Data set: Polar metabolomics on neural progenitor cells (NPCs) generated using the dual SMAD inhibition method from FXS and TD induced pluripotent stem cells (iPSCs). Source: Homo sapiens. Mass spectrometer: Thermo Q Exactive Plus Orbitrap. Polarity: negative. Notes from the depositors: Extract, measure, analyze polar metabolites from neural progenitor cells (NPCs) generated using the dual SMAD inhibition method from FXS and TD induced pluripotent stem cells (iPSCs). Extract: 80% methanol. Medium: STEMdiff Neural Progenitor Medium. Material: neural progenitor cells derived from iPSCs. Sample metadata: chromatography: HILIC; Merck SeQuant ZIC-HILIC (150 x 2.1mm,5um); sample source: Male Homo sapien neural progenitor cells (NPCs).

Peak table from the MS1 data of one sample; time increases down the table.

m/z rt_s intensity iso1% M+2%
119.035 715 1.4e5 - -
197.083 715 1.3e5 - -
521.984 716 1.1e6 13 -
386.034 716 3.3e5 16 7
271.473 716 1.7e5 - -
330.902 716 1.7e5 - -
240.871 718 1.7e5 - -
152.926 722 1.3e5 - -
74.992 724 3.7e5 - -
94.003 725 5.4e5 - -
220.084 726 1.8e5 - -
196.928 729 1.3e5 - -
325.185 731 2.8e5 - -
311.169 731 1.9e5 - -
117.019 732 4.1e5 - -
240.089 732 2.1e5 - -
198.954 734 1.8e5 - -
118.950 735 2.3e5 - -
156.942 735 1.4e5 - -
94.003 737 1.1e6 - -
164.046 737 1.0e6 - -
138.066 737 1.0e6 - -
117.019 737 6.8e5 - -
160.062 737 6.6e5 - -
193.072 737 6.3e5 - -
137.046 737 4.9e5 - -
115.014 737 4.9e5 - -
225.089 737 4.8e5 - -
135.019 737 4.8e5 - -
177.041 737 4.6e5 - -
132.019 737 4.2e5 - -
162.030 737 4.0e5 - -
104.024 737 3.9e5 - -
232.084 737 3.9e5 - -
84.019 737 3.4e5 - -
153.030 737 3.4e5 - -
189.041 737 3.4e5 - -
109.003 737 3.4e5 - -
76.003 737 3.3e5 - -
255.100 737 3.2e5 - -
241.084 737 3.2e5 - -
149.054 737 3.2e5 - -
185.046 737 3.1e5 - -
226.073 737 3.1e5 - -
168.041 737 3.0e5 - -
190.061 737 3.0e5 - -
76.987 737 2.9e5 - -
182.056 737 2.9e5 - -
143.035 737 2.9e5 - -
119.035 737 2.8e5 - -
230.068 737 2.8e5 - -
244.084 737 2.8e5 - -
141.029 737 2.8e5 - -
223.073 737 2.7e5 - -
178.072 737 2.7e5 - -
170.046 737 2.7e5 - -
136.014 737 2.6e5 - -
220.084 737 2.5e5 - -
212.057 737 2.3e5 - -
164.065 737 2.3e5 - -
170.996 737 2.3e5 - -
167.057 737 2.3e5 - -
79.029 737 2.2e5 - -
129.029 737 2.2e5 - -
164.057 737 2.2e5 - -
215.068 737 2.2e5 - -
137.054 737 2.1e5 - -
147.055 737 2.1e5 - -
227.068 737 2.1e5 - -
144.019 737 2.0e5 - -
72.992 737 2.0e5 - -
139.014 737 2.0e5 - -
187.073 737 2.0e5 - -
267.100 737 2.0e5 - -
124.014 737 1.9e5 - -
186.041 737 1.9e5 - -
215.057 737 1.9e5 - -
221.068 737 1.9e5 - -
231.089 737 1.9e5 - -
112.003 737 1.9e5 - -
181.072 737 1.8e5 - -
209.067 737 1.8e5 - -
167.045 737 1.8e5 - -
216.052 737 1.8e5 - -
217.084 737 1.8e5 - -
163.050 737 1.8e5 - -
158.054 737 1.8e5 - -
137.071 737 1.7e5 - -
242.068 737 1.7e5 - -
207.052 737 1.7e5 - -
92.013 737 1.6e5 - -
248.079 737 1.6e5 - -
197.082 737 1.6e5 - -
192.041 737 1.5e5 - -
168.077 737 1.5e5 - -
195.052 737 1.5e5 - -
204.052 737 1.5e5 - -
187.081 737 1.5e5 - -
156.041 737 1.4e5 - -
245.079 737 1.4e5 - -
